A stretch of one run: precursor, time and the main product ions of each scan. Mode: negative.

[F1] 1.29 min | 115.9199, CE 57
strong (>30%): 99.9249 115.9199
medium (5-30%): 61.0032 62.0081

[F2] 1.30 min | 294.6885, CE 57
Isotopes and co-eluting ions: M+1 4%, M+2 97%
strong (>30%): 78.9180 80.9159 294.6885
weak (<5%): 72.7776 84.3786 87.2483 119.1743 210.5633 256.5662

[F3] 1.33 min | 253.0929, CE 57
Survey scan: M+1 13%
strong (>30%): 80.9160
medium (5-30%): 78.9179
weak (<5%): 65.7048 99.3266 125.5890

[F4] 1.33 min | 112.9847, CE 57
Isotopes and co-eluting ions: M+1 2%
strong (>30%): 68.9948
weak (<5%): 112.9849

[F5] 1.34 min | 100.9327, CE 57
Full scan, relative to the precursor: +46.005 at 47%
strong (>30%): 82.0722 96.8670 100.9329

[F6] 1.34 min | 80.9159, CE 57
strong (>30%): 80.9159

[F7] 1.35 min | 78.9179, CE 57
strong (>30%): 78.9179

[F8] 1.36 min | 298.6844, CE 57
strong (>30%): 80.9159 298.6846
medium (5-30%): 78.9181
weak (<5%): 151.0110

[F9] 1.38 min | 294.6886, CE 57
strong (>30%): 78.9179 80.9159 294.6888
weak (<5%): 54.9359

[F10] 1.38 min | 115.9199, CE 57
strong (>30%): 99.9248 115.9200
medium (5-30%): 84.0787

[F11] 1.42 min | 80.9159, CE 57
strong (>30%): 80.9159

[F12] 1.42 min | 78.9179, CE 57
strong (>30%): 78.9180

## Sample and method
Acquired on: Thermo Q Exactive HF hybrid Orbitrap
Treatment: Scopolaminehydrobromide
Run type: medium control
Medium: Brain Heart Infusion
Dose: 20 µM
Material: bacterial growth medium
Dataset: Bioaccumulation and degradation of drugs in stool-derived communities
